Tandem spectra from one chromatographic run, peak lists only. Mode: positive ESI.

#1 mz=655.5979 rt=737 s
    [137.0061,289]
    [174.9381,327]
    [191.1086,214]
    [200.1210,320]
    [226.9478,270]
    [237.1466,207]
    [243.9515,220]
    [245.9375,232]
    [283.2533,245]
    [303.3060,333]
    [311.3016,302]
    [315.3249,214]
    [329.2528,232]
    [472.0272,295]
    [519.5060,258]
    [540.7123,232]
    [545.4215,232]
    [557.5327,245]
    [586.4957,264]
    [589.4521,239]
    [615.5603,239]
    [647.9375,232]
    [652.4462,276]
    [652.5986,245]
    [653.5576,352]
    [653.5649,408]
    [653.5871,515]
    [655.5933,999]

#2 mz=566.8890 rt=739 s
    [145.0984,51]
    [158.9644,221]
    [168.1035,45]
    [200.1269,51]
    [226.9513,999]
    [277.1377,41]
    [283.2665,53]
    [284.2950,69]
    [285.2981,65]
    [294.9304,71]
    [312.3351,61]
    [361.1970,45]

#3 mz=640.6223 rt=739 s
    [121.0128,107]
    [137.0120,105]
    [153.0017,112]
    [158.9634,105]
    [173.1279,120]
    [182.0811,110]
    [186.1292,115]
    [226.9510,131]
    [229.9131,102]
    [242.9246,139]
    [303.8990,120]
    [311.2933,97]
    [312.3209,175]
    [315.1381,107]
    [324.1917,128]
    [356.3334,125]
    [357.3478,112]
    [367.1675,120]
    [368.0713,110]
    [370.1960,102]
    [371.1605,160]
    [391.3042,254]
    [569.3220,110]
    [579.5903,112]
    [637.5117,366]
    [638.3948,105]
    [638.5642,102]
    [640.6270,999]

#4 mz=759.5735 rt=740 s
    [216.9169,174]
    [218.9184,279]
    [226.9504,197]
    [268.9642,209]
    [269.0947,143]
    [284.9131,178]
    [288.9311,178]
    [312.9423,182]
    [442.1171,174]
    [486.9838,143]
    [488.8645,159]
    [520.3957,178]
    [575.4248,143]
    [621.5170,170]
    [625.5089,256]
    [625.5526,205]
    [627.5662,147]
    [634.8719,151]
    [641.8622,174]
    [657.6242,263]
    [685.6327,147]
    [693.5456,151]
    [703.3964,151]
    [717.4714,155]
    [756.4908,147]
    [756.6054,163]
    [757.6346,163]
    [759.5733,999]

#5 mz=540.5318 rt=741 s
    [132.9877,590]
    [135.0027,352]
    [136.0094,270]
    [157.0929,287]
    [158.9620,360]
    [159.1111,246]
    [196.1069,328]
    [207.0914,385]
    [210.1250,360]
    [226.9551,753]
    [227.1200,287]
    [256.2649,999]
    [267.9930,311]
    [270.9969,401]
    [283.2643,483]
    [284.2924,336]
    [311.3060,344]
    [330.1856,287]
    [334.0713,311]
    [373.2755,287]
    [404.9907,295]
    [441.2142,246]
    [471.3929,434]
    [480.2871,287]
    [505.2665,287]
    [538.2323,311]
    [538.2845,418]
    [540.5269,811]

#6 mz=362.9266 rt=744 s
    [156.1395,355]
    [158.9654,999]
    [190.9740,308]
    [226.9487,710]
    [231.1361,411]
    [293.1159,327]
    [361.2119,373]
    [361.2175,364]
    [361.2321,915]

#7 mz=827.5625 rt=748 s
    [174.1343,73]
    [213.1050,83]
    [216.9243,81]
    [226.9525,91]
    [283.1599,101]
    [344.2946,99]
    [350.1951,89]
    [394.3542,71]
    [420.8847,71]
    [422.8861,79]
    [430.9073,71]
    [521.3624,79]
    [535.3428,69]
    [542.6850,75]
    [595.5919,69]
    [672.7465,97]
    [724.6547,89]
    [759.5759,999]
    [759.6779,71]
    [760.5756,620]
    [761.5477,93]
    [761.5969,214]
    [762.5770,73]
    [765.3126,91]
    [766.5621,81]
    [823.6296,89]
    [823.7855,127]
    [825.7436,137]

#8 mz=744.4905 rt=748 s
    [136.0813,353]
    [144.0748,292]
    [145.9944,285]
    [164.0120,557]
    [173.1384,279]
    [225.0444,299]
    [226.9431,306]
    [226.9760,333]
    [237.1530,306]
    [266.0169,292]
    [267.2055,265]
    [270.9772,679]
    [281.2954,292]
    [338.9684,265]
    [409.8403,292]
    [414.1843,285]
    [421.2249,313]
    [445.3137,258]
    [504.2431,265]
    [585.4998,299]
    [604.5031,272]
    [673.5308,279]
    [701.4531,999]
    [702.4574,605]
    [741.6591,279]
    [741.7078,272]
    [742.4601,320]
    [744.4919,890]

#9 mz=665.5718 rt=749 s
    [138.0067,224]
    [139.1446,200]
    [226.7451,242]
    [226.9481,775]
    [236.7914,369]
    [294.9403,266]
    [311.1886,279]
    [325.0443,242]
    [327.1131,248]
    [352.3942,266]
    [355.3425,212]
    [362.9413,279]
    [362.9678,206]
    [365.1766,266]
    [392.3183,254]
    [407.3070,297]
    [414.3175,236]
    [430.9051,369]
    [439.1980,236]
    [511.1486,206]
    [516.6133,218]
    [528.4113,224]
    [594.4916,230]
    [608.4111,248]
    [662.5573,236]
    [663.4348,260]
    [663.4713,206]
    [665.5677,999]

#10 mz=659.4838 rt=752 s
    [90.9791,209]
    [226.9512,216]
    [242.9242,141]
    [243.9514,168]
    [252.9740,155]
    [294.9367,137]
    [301.2173,144]
    [304.2558,144]
    [379.3168,130]
    [385.1965,144]
    [435.3672,137]
    [465.2755,137]
    [525.7278,172]
    [591.2787,148]
    [591.4911,999]
    [591.5423,151]
    [592.5022,378]
    [614.5488,137]
    [626.8527,168]
    [641.4730,134]
    [643.6611,155]
    [656.2771,175]
    [656.6169,168]
    [657.3765,189]
    [657.4672,172]
    [657.5013,230]
    [657.5440,179]
    [657.6215,240]

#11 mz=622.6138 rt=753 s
    [158.9805,146]
    [164.1810,146]
    [165.0895,177]
    [191.1966,246]
    [208.7977,169]
    [216.9243,261]
    [217.9167,146]
    [226.9497,411]
    [285.9243,204]
    [293.1021,211]
    [311.2942,138]
    [312.2998,135]
    [338.3342,538]
    [339.3505,273]
    [340.3440,158]
    [342.7424,161]
    [357.3588,161]
    [457.8025,150]
    [484.3533,142]
    [502.9171,154]
    [504.4884,238]
    [553.4640,188]
    [591.5888,192]
    [617.4570,154]
    [619.3959,142]
    [620.4082,161]
    [620.9066,177]
    [622.6097,999]

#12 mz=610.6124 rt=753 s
    [140.0965,314]
    [158.9630,246]
    [192.1990,193]
    [200.9746,193]
    [208.2405,166]
    [210.1075,296]
    [226.9522,246]
    [235.0593,197]
    [257.0588,260]
    [270.2801,202]
    [270.9789,417]
    [311.2918,314]
    [312.2879,206]
    [331.1944,269]
    [336.8506,220]
    [336.9308,175]
    [362.9225,179]
    [387.1981,170]
    [414.3460,184]
    [430.9176,184]
    [473.8917,255]
    [477.2185,184]
    [531.8506,206]
    [570.4991,229]
    [575.8561,184]
    [607.3864,202]
    [608.4554,179]
    [610.6106,999]

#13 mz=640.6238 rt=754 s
    [121.8367,199]
    [137.0109,330]
    [162.9981,194]
    [192.0254,194]
    [197.1274,181]
    [215.1276,190]
    [226.9532,208]
    [283.2906,185]
    [292.7345,185]
    [299.1671,194]
    [327.1635,190]
    [357.3551,249]
    [362.9225,176]
    [366.1732,262]
    [366.2265,190]
    [371.1644,176]
    [374.2864,176]
    [387.7971,190]
    [391.3031,999]
    [392.3051,258]
    [415.3506,208]
    [576.5485,185]
    [592.8569,262]
    [608.7744,176]
    [620.0891,217]
    [638.5331,235]
    [638.6154,285]
    [640.6317,375]

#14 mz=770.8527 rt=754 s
    [158.9654,67]
    [166.1004,85]
    [217.1393,79]
    [226.8469,70]
    [226.9499,999]
    [227.9553,122]
    [228.9592,81]
    [242.9243,59]
    [247.1524,78]
    [294.9374,287]
    [319.1899,75]
    [362.9262,837]
    [363.9262,128]
    [366.8986,62]
    [422.8793,59]
    [430.9138,578]
    [431.2271,59]
    [431.9242,79]
    [432.9166,66]
    [452.3036,74]
    [498.8970,110]
    [498.9283,90]
    [566.8758,79]
    [639.3844,54]
    [700.7129,71]
    [768.4663,82]
    [768.6250,75]
    [768.7499,68]

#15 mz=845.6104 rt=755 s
    [142.9357,279]
    [226.9508,999]
    [257.2628,466]
    [279.0844,356]
    [305.0926,339]
    [348.1357,313]
    [362.9223,610]
    [364.2155,347]
    [404.9421,356]
    [430.9088,347]
    [446.8885,296]
    [457.3215,339]
    [459.2333,356]
    [498.9016,279]
    [566.9006,356]
    [571.4351,279]
    [624.8776,381]
    [645.9746,398]
    [685.2932,398]
    [693.4608,288]
    [785.5604,347]
    [828.7911,347]
    [841.7881,279]
    [842.5884,398]
    [842.6210,356]
    [842.6886,381]
    [843.5927,330]
    [845.6027,517]

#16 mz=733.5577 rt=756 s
    [135.1177,432]
    [158.9680,528]
    [181.0519,509]
    [226.9501,999]
    [242.9307,375]
    [252.1872,365]
    [253.0677,375]
    [259.9177,384]
    [274.1359,423]
    [277.1806,451]
    [280.2754,375]
    [329.1922,500]
    [362.1689,423]
    [362.9301,586]
    [362.9680,557]
    [377.2630,365]
    [381.1827,451]
    [392.8506,394]
    [460.9060,451]
    [465.2137,461]
    [498.9064,413]
    [550.4361,423]
    [665.5770,596]
    [666.5618,913]
    [667.5721,423]
    [669.5514,413]
    [711.4899,672]
    [733.5541,384]

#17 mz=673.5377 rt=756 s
    [107.8709,164]
    [158.9617,294]
    [164.0868,147]
    [166.1262,151]
    [203.1034,248]
    [205.1552,180]
    [221.1467,193]
    [226.9506,327]
    [261.1216,298]
    [265.9659,160]
    [270.9755,222]
    [281.1752,147]
    [309.2387,176]
    [311.0133,189]
    [311.9330,193]
    [399.4776,134]
    [399.9110,172]
    [437.1831,168]
    [539.8620,143]
    [563.4568,143]
    [604.3316,206]
    [605.3686,168]
    [607.4747,231]
    [608.4163,180]
    [670.5784,185]
    [671.4724,139]
    [671.5623,185]
    [673.5365,999]

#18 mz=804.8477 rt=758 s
    [210.1163,379]
    [226.9492,999]
    [251.1965,372]
    [278.9320,441]
    [349.2243,234]
    [362.9295,827]
    [398.0718,303]
    [430.9154,289]
    [439.1527,227]
    [465.1991,220]
    [476.3546,276]
    [495.3191,276]
    [498.8990,220]
    [532.8653,234]
    [566.8812,303]
    [634.8618,317]
    [665.5589,269]
    [666.5685,503]
    [666.6625,248]
    [719.8441,227]
    [734.3137,310]
    [739.5997,241]
    [740.6874,296]
    [770.8359,248]
    [800.7415,234]
    [801.5385,241]
    [801.6704,538]
    [802.7407,338]

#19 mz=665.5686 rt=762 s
    [158.9600,294]
    [171.0146,342]
    [226.9686,308]
    [256.9602,308]
    [264.2680,260]
    [266.9683,329]
    [277.1808,349]
    [294.9364,287]
    [320.2644,274]
    [327.2753,329]
    [338.3492,274]
    [361.1290,274]
    [362.9324,506]
    [389.2912,294]
    [393.2018,294]
    [430.9253,280]
    [431.9095,329]
    [434.8908,301]
    [451.3022,253]
    [492.3445,267]
    [498.8800,301]
    [556.3741,301]
    [562.3671,315]
    [593.5066,308]
    [597.5449,287]
    [649.3871,383]
    [663.5490,274]
    [665.5720,999]

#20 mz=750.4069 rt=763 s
    [114.9342,80]
    [146.9900,93]
    [180.1299,75]
    [220.1216,70]
    [226.9519,84]
    [226.9749,94]
    [237.1163,87]
    [253.0774,80]
    [434.8971,94]
    [445.2928,82]
    [462.2866,70]
    [478.2754,70]
    [617.5049,96]
    [618.5150,149]
    [647.5740,96]
    [658.4406,79]
    [681.5478,91]
    [682.5458,75]
    [695.3539,75]
    [709.3799,999]
    [710.3815,808]
    [710.5145,72]
    [711.3798,705]
    [711.4649,72]
    [712.3838,472]
    [713.3926,124]
    [721.5848,73]
    [748.5082,75]

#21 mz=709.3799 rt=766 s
    [120.9843,449]
    [122.9194,431]
    [171.1005,394]
    [226.9500,568]
    [228.9581,367]
    [233.1120,330]
    [250.2518,339]
    [268.9609,330]
    [293.2863,358]
    [298.9714,321]
    [361.2953,376]
    [362.9115,321]
    [362.9380,376]
    [364.2540,422]
    [369.1865,348]
    [398.1989,330]
    [406.8902,358]
    [477.3623,403]
    [511.5603,348]
    [551.3048,348]
    [552.6086,385]
    [641.4641,339]
    [641.5598,330]
    [643.5266,962]
    [644.5222,596]
    [646.5419,403]
    [663.4355,412]
    [709.3840,999]

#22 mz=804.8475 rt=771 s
    [158.9644,500]
    [226.9527,999]
    [226.9854,448]
    [227.9513,385]
    [242.9281,520]
    [268.9612,333]
    [286.9415,385]
    [313.2946,448]
    [362.9233,708]
    [380.9389,385]
    [413.2505,395]
    [430.9130,708]
    [431.0673,343]
    [529.5105,406]
    [613.4172,666]
    [665.5756,780]
    [666.6276,343]
    [670.1705,343]
    [682.3356,572]
    [701.1782,552]
    [702.9437,395]
    [709.3782,520]
    [711.3779,500]
    [731.8806,406]
    [733.7974,343]
    [740.6235,364]
    [741.5873,479]
    [802.5517,406]

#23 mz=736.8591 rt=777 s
    [158.9630,212]
    [226.9507,999]
    [226.9851,235]
    [294.9479,253]
    [362.9271,287]
    [407.6609,218]
    [422.1440,258]
    [427.2224,264]
    [431.9219,230]
    [447.8994,207]
    [450.5251,224]
    [466.9038,408]
    [467.2821,241]
    [532.8195,218]
    [551.9028,258]
    [561.0897,207]
    [566.8969,218]
    [567.8755,224]
    [598.5421,224]
    [604.5511,207]
    [665.5686,442]
    [666.5778,304]
    [667.5837,270]
    [688.5366,281]
    [690.5213,235]
    [702.8426,614]
    [733.4271,207]
    [734.5248,247]

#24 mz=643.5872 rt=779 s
    [66.0117,239]
    [96.9219,275]
    [107.9679,239]
    [121.0149,293]
    [134.9951,311]
    [137.0102,658]
    [152.9999,359]
    [158.9622,239]
    [178.1172,275]
    [189.0738,305]
    [195.0468,257]
    [207.1140,245]
    [213.1600,251]
    [226.9502,796]
    [265.1414,239]
    [304.1484,239]
    [311.9153,347]
    [340.3750,281]
    [371.1644,353]
    [391.3038,646]
    [392.3071,269]
    [392.3308,263]
    [398.8971,269]
    [402.2968,251]
    [422.2088,239]
    [641.4376,275]
    [641.6296,999]
    [643.5854,670]

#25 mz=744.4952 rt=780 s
    [97.1040,254]
    [120.9688,223]
    [163.1045,217]
    [164.0076,699]
    [174.9380,217]
    [184.0830,238]
    [226.9534,243]
    [270.9799,254]
    [279.2703,248]
    [311.9396,269]
    [341.0171,238]
    [345.1691,248]
    [362.9447,264]
    [371.2407,217]
    [378.9100,223]
    [383.2742,254]
    [424.9962,228]
    [458.9304,285]
    [461.2084,243]
    [498.8956,212]
    [603.4725,383]
    [681.5354,217]
    [701.3126,238]
    [701.4586,999]
    [701.5128,217]
    [702.4496,450]
    [704.4343,228]
    [744.4974,637]

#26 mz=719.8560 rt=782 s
    [107.0853,311]
    [109.1034,246]
    [121.1045,251]
    [128.1423,306]
    [145.0981,240]
    [147.0814,289]
    [158.9663,453]
    [175.9682,289]
    [187.1478,240]
    [197.1328,235]
    [207.1311,279]
    [218.2132,268]
    [226.9515,999]
    [230.8426,251]
    [231.1328,246]
    [242.9333,251]
    [243.0203,257]
    [256.2620,246]
    [310.9183,431]
    [311.9309,251]
    [359.2549,824]
    [359.3239,295]
    [363.9497,289]
    [364.2572,246]
    [406.1957,240]
    [438.2998,235]
    [594.8243,246]
    [603.1922,257]

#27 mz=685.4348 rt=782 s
    [124.0797,166]
    [135.0738,148]
    [137.1296,209]
    [158.9693,198]
    [185.9012,148]
    [216.9196,159]
    [226.9504,501]
    [249.1798,202]
    [297.1272,159]
    [307.8610,159]
    [329.2427,198]
    [344.2686,173]
    [362.9254,325]
    [367.8880,159]
    [398.2184,184]
    [423.1250,184]
    [424.8574,166]
    [465.2159,170]
    [478.4359,151]
    [575.4697,180]
    [617.5115,155]
    [666.6364,180]
    [681.5324,274]
    [682.5439,216]
    [683.3685,213]
    [683.4402,151]
    [683.8677,155]
    [685.4366,999]

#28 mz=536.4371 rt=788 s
    [71.9961,324]
    [95.0900,305]
    [145.1019,337]
    [147.1128,409]
    [158.9641,467]
    [159.1184,350]
    [159.9700,344]
    [161.1394,363]
    [178.9995,305]
    [193.0989,344]
    [200.9515,298]
    [215.1770,331]
    [226.9522,999]
    [228.9818,298]
    [229.1925,324]
    [230.9282,357]
    [241.2006,324]
    [251.1709,318]
    [274.1653,344]
    [275.1674,350]
    [294.2301,370]
    [307.2398,318]
    [311.0096,305]
    [329.2568,331]
    [338.9050,389]
    [366.9048,532]
    [435.8903,311]
    [510.9326,383]

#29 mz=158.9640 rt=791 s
    [120.0802,494]
    [122.0629,347]
    [144.0818,463]
    [145.0766,999]
    [157.0939,484]

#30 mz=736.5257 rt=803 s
    [119.0883,428]
    [138.0511,278]
    [147.1177,602]
    [158.1064,341]
    [162.7975,349]
    [173.1250,325]
    [180.0148,404]
    [184.0761,587]
    [185.1939,293]
    [204.0824,389]
    [315.9609,278]
    [317.1889,444]
    [359.2567,444]
    [360.2582,999]
    [361.2683,428]
    [378.2724,468]
    [456.8410,373]
    [457.2832,293]
    [521.4617,317]
    [530.8325,285]
    [540.8140,285]
    [546.9554,436]
    [549.4982,373]
    [551.5189,341]
    [581.8231,278]
    [606.7539,270]
    [636.7517,285]
    [718.3976,333]

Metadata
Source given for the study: Bryozoan and Tunicates
Instrument: maXis
Study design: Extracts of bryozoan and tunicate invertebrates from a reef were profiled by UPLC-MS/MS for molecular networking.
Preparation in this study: Invertebrate extracts analysed by UPLC-MS/MS on a maXis instrument.
Sample: method: UPLC-MS/MS, maXis; material: invertebrate extract (bryozoan or tunicate)
Dataset: Moorea Reef Invertebrate Interactions UPLC MS/MS
